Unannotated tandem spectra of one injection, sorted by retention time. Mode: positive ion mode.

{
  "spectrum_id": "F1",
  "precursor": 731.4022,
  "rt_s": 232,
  "ms2": [[129.1017,123],[217.1313,196],[226.1175,112],[245.1283,131],[261.1185,444],[354.1749,116],[359.1668,284],[488.2138,140],[505.2375,1000],[506.2341,302]]
}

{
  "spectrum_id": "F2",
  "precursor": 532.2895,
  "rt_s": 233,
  "ms2": [[86.0963,374],[110.0687,282],[129.1013,1000],[183.1478,321],[213.1209,404],[310.1804,286],[335.2323,720],[460.2506,840],[461.2561,346],[478.2625,525]]
}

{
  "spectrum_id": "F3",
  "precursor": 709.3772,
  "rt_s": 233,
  "ms2": [[129.1024,238],[147.0748,393],[169.1312,520],[197.1249,352],[226.1203,269],[260.1594,221],[315.1355,267],[347.1364,1000],[470.2977,340],[707.3568,297]]
}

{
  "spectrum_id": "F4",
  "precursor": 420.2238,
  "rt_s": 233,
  "ms2": [[86.0952,276],[110.0701,1000],[129.1021,483],[169.0978,239],[169.1315,320],[253.1629,713],[267.1086,194],[270.1909,413],[341.2631,235],[412.3035,279]]
}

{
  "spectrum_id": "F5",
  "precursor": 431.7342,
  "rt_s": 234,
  "ms2": [[86.0953,361],[110.0709,678],[120.0807,1000],[129.1012,868],[136.0739,327],[157.1333,353],[166.0854,727],[185.0913,496],[187.1054,957],[261.1218,482]]
}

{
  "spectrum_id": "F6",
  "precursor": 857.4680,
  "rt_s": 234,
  "ms2": [[183.1470,127],[211.1431,244],[435.2228,231],[471.2588,169],[584.3386,409],[585.3450,156],[671.3702,374],[672.3703,223],[744.3957,219],[857.4675,1000]]
}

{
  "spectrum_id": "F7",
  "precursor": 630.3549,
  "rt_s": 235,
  "ms2": [[101.0709,194],[110.0712,286],[129.1025,222],[136.0742,241],[169.1342,275],[185.1623,306],[197.1278,596],[215.1378,188],[328.2225,799],[630.3531,1000]]
}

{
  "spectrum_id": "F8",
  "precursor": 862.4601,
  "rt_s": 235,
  "ms2": [[129.1010,121],[169.1006,167],[341.2145,96],[410.2367,119],[417.2045,163],[428.2540,155],[435.2214,1000],[436.2236,198],[522.2520,329],[862.4659,672]]
}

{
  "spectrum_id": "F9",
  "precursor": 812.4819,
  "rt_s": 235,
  "ms2": [[226.1166,461],[227.1180,101],[325.1845,167],[339.1999,262],[453.2742,91],[470.2948,1000],[471.2990,256],[568.3024,107],[681.3974,137],[812.4839,266]]
}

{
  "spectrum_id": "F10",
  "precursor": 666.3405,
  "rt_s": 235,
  "ms2": [[129.1012,280],[136.0756,302],[173.1270,279],[203.0845,287],[332.1292,323],[347.1010,256],[435.2346,1000],[443.7591,244],[446.1698,584],[563.2904,562]]
}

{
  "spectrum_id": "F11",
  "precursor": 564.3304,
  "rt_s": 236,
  "ms2": [[120.0768,204],[129.0994,373],[136.0739,278],[183.1478,1000],[185.1282,227],[185.1639,219],[201.1225,198],[211.1411,919],[324.2263,299],[452.2883,280]]
}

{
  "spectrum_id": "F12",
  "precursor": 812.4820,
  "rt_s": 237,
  "ms2": [[129.1002,138],[198.1226,170],[211.1385,174],[226.1187,472],[229.1520,335],[325.1865,184],[339.2018,295],[470.2964,1000],[471.2939,323],[812.4915,183]]
}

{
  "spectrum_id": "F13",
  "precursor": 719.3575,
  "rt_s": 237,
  "ms2": [[129.0992,159],[173.1249,555],[201.1207,723],[202.1293,154],[213.1620,199],[215.1347,171],[226.1160,224],[245.1242,334],[316.1866,451],[350.1691,1000]]
}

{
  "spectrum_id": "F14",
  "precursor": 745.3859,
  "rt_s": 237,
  "ms2": [[147.0767,351],[211.1394,177],[215.1360,230],[246.1438,236],[300.1919,949],[301.1926,185],[414.2363,303],[446.2074,422],[551.3622,170],[745.3853,1000]]
}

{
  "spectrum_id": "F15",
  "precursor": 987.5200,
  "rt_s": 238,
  "ms2": [[147.0759,68],[246.1427,40],[456.2796,164],[457.2795,39],[483.2948,19],[505.2382,169],[506.2436,51],[551.3609,15],[970.4988,22],[987.5228,1000]]
}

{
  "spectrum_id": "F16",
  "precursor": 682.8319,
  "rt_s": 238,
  "ms2": [[129.1014,223],[147.0739,200],[244.0886,134],[261.1192,344],[359.1663,201],[488.2110,163],[505.2383,1000],[506.2444,189],[600.2711,111],[618.3204,169]]
}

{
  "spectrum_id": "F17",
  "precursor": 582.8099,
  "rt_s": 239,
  "ms2": [[86.0953,191],[110.0694,165],[129.1013,241],[185.1642,1000],[186.1664,168],[187.1445,484],[213.1593,472],[296.1327,119],[353.1829,123],[533.2867,132]]
}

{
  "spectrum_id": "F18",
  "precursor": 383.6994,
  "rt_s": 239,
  "ms2": [[86.0955,640],[104.0526,332],[120.0801,766],[129.1018,487],[136.0736,571],[157.1329,744],[187.1444,1000],[215.1391,652],[217.1308,586],[269.1229,493]]
}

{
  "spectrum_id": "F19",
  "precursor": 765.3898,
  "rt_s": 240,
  "ms2": [[187.1438,234],[215.1372,228],[217.1311,168],[226.1169,244],[245.1273,201],[257.1253,177],[261.1179,327],[407.1895,753],[505.2388,1000],[506.2424,242]]
}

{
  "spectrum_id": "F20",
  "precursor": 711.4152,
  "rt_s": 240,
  "ms2": [[183.1487,146],[211.1436,202],[300.1907,1000],[301.1948,133],[370.2069,209],[380.1798,159],[414.2335,212],[483.2912,251],[561.8224,200],[711.4164,318]]
}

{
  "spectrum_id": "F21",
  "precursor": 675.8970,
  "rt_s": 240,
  "ms2": [[129.1046,34],[185.1665,39],[229.1538,1000],[230.1574,142],[242.1478,32],[343.1974,229],[344.2003,55],[561.8235,67],[562.3259,54],[675.8944,107]]
}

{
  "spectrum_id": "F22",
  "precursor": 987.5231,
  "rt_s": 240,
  "ms2": [[147.0766,60],[353.1805,65],[359.1648,62],[370.2148,82],[456.2790,105],[483.2934,227],[488.2129,103],[505.2398,1000],[506.2450,237],[987.5231,309]]
}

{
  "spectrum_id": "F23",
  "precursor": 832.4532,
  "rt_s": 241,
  "ms2": [[129.1026,819],[185.1651,874],[197.1271,392],[213.1596,458],[268.1661,482],[328.1673,499],[375.1706,928],[433.2437,1000],[568.3059,429],[667.3814,690]]
}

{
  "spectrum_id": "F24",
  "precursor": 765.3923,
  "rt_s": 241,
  "ms2": [[147.0763,143],[187.1414,144],[229.1548,224],[244.0928,144],[245.1281,183],[261.1202,447],[359.1685,241],[407.1930,253],[505.2385,1000],[506.2406,254]]
}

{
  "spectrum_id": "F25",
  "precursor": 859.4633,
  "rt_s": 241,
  "ms2": [[129.1033,83],[242.1535,103],[261.1170,210],[355.2311,91],[473.2724,129],[488.2092,109],[505.2391,1000],[506.2408,266],[857.4496,88],[859.4628,202]]
}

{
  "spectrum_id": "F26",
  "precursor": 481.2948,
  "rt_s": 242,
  "ms2": [[110.0711,351],[129.1012,299],[131.1165,333],[170.0917,1000],[183.1484,227],[211.1424,366],[214.1540,271],[242.1484,412],[269.1598,391],[479.2969,421]]
}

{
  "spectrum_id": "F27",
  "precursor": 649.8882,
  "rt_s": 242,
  "ms2": [[129.1006,213],[147.1135,197],[173.1290,445],[183.1120,288],[201.1226,1000],[215.1402,269],[242.1503,275],[357.2498,427],[444.2759,522],[648.3614,217]]
}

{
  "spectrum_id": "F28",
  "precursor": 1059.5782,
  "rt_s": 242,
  "ms2": [[339.2008,108],[420.1880,159],[630.3214,144],[640.4026,602],[641.4105,209],[743.4059,297],[744.4130,174],[768.4603,141],[928.4844,111],[1059.5848,1000]]
}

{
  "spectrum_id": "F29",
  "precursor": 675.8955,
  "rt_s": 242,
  "ms2": [[126.0203,89],[129.1007,71],[229.1558,461],[230.1571,86],[343.2005,90],[462.2665,349],[480.2765,1000],[481.2839,190],[498.2923,214],[516.3021,71]]
}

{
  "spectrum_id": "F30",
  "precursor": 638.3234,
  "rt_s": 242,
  "ms2": [[136.0761,223],[183.1490,302],[185.1638,242],[187.1454,229],[211.1447,616],[300.1905,1000],[341.2202,317],[430.2670,282],[438.2681,241],[509.3051,218]]
}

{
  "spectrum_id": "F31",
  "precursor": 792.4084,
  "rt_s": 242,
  "ms2": [[129.1025,91],[244.1231,75],[337.2487,81],[462.2649,252],[480.2766,1000],[481.2777,308],[482.2787,76],[498.2848,129],[521.2261,78],[539.2495,234]]
}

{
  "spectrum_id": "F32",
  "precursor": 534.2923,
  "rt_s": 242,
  "ms2": [[110.0709,329],[129.1019,756],[136.0747,392],[185.0926,310],[185.1657,1000],[186.0846,236],[187.1076,386],[211.1453,251],[213.1631,399],[215.0992,281]]
}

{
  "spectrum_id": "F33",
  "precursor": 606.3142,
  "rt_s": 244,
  "ms2": [[136.0755,703],[171.1493,671],[199.1426,1000],[200.1504,147],[217.1344,269],[245.1291,302],[377.1813,814],[378.1835,423],[425.7186,187],[567.2885,164]]
}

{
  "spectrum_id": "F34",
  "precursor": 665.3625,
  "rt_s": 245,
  "ms2": [[147.0759,254],[217.1322,89],[234.1063,580],[242.1473,112],[245.1242,139],[332.1578,86],[460.2184,132],[478.2271,1000],[479.2322,263],[592.3179,114]]
}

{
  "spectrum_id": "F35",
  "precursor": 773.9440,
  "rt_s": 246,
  "ms2": [[126.0215,36],[462.2656,202],[463.2694,63],[480.2760,1000],[481.2797,296],[482.2784,90],[498.2874,248],[499.2899,67],[516.2969,86],[517.3013,31]]
}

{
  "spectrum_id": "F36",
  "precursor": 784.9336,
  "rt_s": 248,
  "ms2": [[462.2649,242],[463.2700,95],[480.2759,1000],[481.2762,289],[482.2815,109],[498.2905,222],[499.2936,56],[516.2990,163],[538.2784,533],[539.2784,197]]
}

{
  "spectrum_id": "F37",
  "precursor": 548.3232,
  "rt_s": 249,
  "ms2": [[185.1291,131],[211.1430,182],[229.1528,1000],[230.1586,140],[240.0960,86],[298.1769,205],[316.1802,186],[320.1628,112],[439.2243,98],[457.2376,151]]
}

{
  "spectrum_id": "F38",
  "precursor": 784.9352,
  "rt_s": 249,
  "ms2": [[462.2689,147],[480.2779,1000],[481.2797,321],[498.2867,261],[499.2861,135],[516.2977,237],[517.2903,74],[538.2791,614],[539.2808,164],[540.2720,90]]
}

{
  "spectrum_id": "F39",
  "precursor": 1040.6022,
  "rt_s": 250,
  "ms2": [[462.2657,104],[480.2744,1000],[481.2827,353],[482.2728,149],[498.2876,296],[516.2990,403],[538.2784,446],[1031.5846,980],[1032.5886,446],[1033.6011,219]]
}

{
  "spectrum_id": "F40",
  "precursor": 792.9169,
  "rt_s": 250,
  "ms2": [[126.0220,109],[337.2531,89],[350.1687,226],[462.2614,258],[480.2755,1000],[481.2783,388],[482.2784,115],[498.2797,199],[499.2947,98],[538.2685,85]]
}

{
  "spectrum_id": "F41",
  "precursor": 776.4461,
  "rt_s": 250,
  "ms2": [[126.0215,41],[462.2657,236],[463.2700,75],[480.2762,1000],[481.2794,303],[482.2794,105],[498.2874,272],[499.2912,81],[500.2909,31],[516.2990,93]]
}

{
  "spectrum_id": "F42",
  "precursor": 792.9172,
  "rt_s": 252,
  "ms2": [[126.0218,169],[186.0887,79],[350.1651,176],[462.2674,243],[463.2667,93],[464.2686,67],[480.2786,1000],[481.2736,325],[498.2758,93],[499.2902,100]]
}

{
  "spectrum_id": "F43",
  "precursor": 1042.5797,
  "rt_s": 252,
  "ms2": [[462.2637,114],[480.2758,1000],[481.2768,245],[498.2890,181],[499.2914,123],[516.2983,270],[538.2783,233],[1031.5804,455],[1032.5869,262],[1033.5912,115]]
}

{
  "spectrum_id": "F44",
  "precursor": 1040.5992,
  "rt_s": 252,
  "ms2": [[462.2642,139],[480.2728,1000],[481.2760,332],[482.2818,130],[498.2863,236],[516.2961,360],[538.2784,404],[1031.5830,511],[1032.5922,361],[1033.5785,259]]
}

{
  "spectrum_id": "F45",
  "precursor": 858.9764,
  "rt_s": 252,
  "ms2": [[126.0226,208],[462.2640,412],[480.2724,1000],[481.2796,452],[482.2797,118],[498.2819,467],[499.2874,167],[516.2923,251],[592.3079,111],[611.3547,130]]
}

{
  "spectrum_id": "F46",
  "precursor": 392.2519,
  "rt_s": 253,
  "ms2": [[86.0923,154],[104.0563,67],[120.0779,1000],[121.0818,165],[149.0231,65],[155.0731,65],[185.0859,71],[187.1365,83],[199.1808,100],[253.1546,85]]
}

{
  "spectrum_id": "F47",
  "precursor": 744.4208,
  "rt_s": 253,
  "ms2": [[126.0208,141],[130.0505,208],[147.0764,1000],[246.1436,174],[337.2516,82],[462.2596,171],[480.2711,355],[481.2816,95],[483.2885,227],[490.2711,195]]
}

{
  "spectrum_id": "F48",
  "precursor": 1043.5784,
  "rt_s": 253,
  "ms2": [[462.2632,109],[480.2787,1000],[481.2840,365],[498.2852,361],[516.2947,321],[538.2770,354],[539.2862,334],[1031.5952,535],[1032.5930,446],[1033.5975,221]]
}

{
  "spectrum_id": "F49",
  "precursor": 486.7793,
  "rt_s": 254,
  "ms2": [[120.0802,138],[130.0489,478],[147.0759,699],[217.1325,152],[239.1133,138],[245.1281,135],[257.1207,195],[263.1377,1000],[352.1941,193],[370.2115,133]]
}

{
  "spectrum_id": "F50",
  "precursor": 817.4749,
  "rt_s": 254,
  "ms2": [[217.1333,123],[227.1712,188],[234.1092,187],[245.1270,148],[263.1340,115],[332.1563,124],[478.2279,1000],[479.2311,177],[480.2765,111],[817.4631,141]]
}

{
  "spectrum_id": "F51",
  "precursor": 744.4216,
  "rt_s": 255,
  "ms2": [[147.0757,1000],[246.1418,249],[337.2530,203],[354.1785,164],[370.2108,181],[462.2619,144],[480.2700,402],[481.2824,186],[483.2870,235],[490.2693,248]]
}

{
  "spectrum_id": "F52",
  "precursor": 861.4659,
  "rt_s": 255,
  "ms2": [[126.0186,69],[462.2636,217],[463.2726,89],[480.2736,1000],[481.2775,336],[482.2828,67],[498.2854,341],[499.2960,91],[516.2916,73],[772.8737,131]]
}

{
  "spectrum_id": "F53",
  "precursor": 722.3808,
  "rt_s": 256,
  "ms2": [[216.0945,170],[243.1079,288],[368.1548,150],[374.2050,272],[480.2799,246],[487.2249,195],[601.2925,148],[618.3167,1000],[619.3262,297],[713.3491,208]]
}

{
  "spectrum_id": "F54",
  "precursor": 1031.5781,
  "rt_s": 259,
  "ms2": [[462.2639,177],[478.2628,107],[480.2743,1000],[481.2786,233],[496.2688,452],[497.2733,145],[498.2849,278],[499.2871,102],[514.2766,122],[516.2925,81]]
}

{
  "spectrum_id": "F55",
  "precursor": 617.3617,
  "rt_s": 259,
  "ms2": [[110.0701,805],[129.1013,472],[177.0534,357],[211.1431,737],[214.1495,702],[233.1250,327],[242.1490,1000],[263.1396,534],[503.2893,441],[540.0054,458]]
}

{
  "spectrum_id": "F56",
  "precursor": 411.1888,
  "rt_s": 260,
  "ms2": [[117.0319,139],[119.0480,85],[145.0266,676],[146.0314,46],[147.0426,547],[148.0472,47],[149.0596,113],[177.0529,1000],[178.0559,118],[265.1513,33]]
}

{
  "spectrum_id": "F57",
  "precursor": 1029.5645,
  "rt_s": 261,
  "ms2": [[126.0224,69],[462.2636,184],[463.2644,56],[478.2570,175],[480.2726,770],[481.2786,165],[496.2683,1000],[497.2735,382],[498.2838,257],[514.2788,122]]
}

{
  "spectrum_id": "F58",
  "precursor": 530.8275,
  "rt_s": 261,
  "ms2": [[110.0710,234],[131.1174,335],[187.1073,193],[214.1530,241],[225.1226,287],[242.1491,929],[269.1612,1000],[368.2256,200],[370.2059,252],[478.2603,211]]
}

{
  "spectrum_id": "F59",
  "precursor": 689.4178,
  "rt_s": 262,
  "ms2": [[86.0944,154],[120.0814,165],[129.1023,200],[199.1786,230],[217.1320,367],[227.1750,415],[245.1274,274],[253.1210,140],[350.1663,1000],[351.1750,206]]
}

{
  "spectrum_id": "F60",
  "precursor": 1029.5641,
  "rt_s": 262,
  "ms2": [[462.2633,306],[463.2570,72],[478.2563,109],[480.2755,655],[481.2834,220],[496.2701,1000],[497.2744,272],[498.2849,259],[514.2814,99],[516.2993,73]]
}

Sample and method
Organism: Mus musculus
Acquired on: maXis
Study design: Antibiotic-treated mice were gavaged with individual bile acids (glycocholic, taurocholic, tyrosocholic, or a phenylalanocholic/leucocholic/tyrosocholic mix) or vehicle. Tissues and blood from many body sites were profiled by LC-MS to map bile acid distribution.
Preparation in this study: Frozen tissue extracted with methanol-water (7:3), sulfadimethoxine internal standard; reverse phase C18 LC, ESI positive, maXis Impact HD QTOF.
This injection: extract: methanol-water (7:3); background: antibiotic treated (ampicillin, vancomycin, neomycin, metronidazole); treatment: gavage of Glycocholic acid; method: C18 reverse phase, ESI positive, maXis Impact HD; health: healthy; material: stomach
Title: Antibiotic Mice All Tissue
Keywords: Antibiotics, Bile Acids, Mice tissue
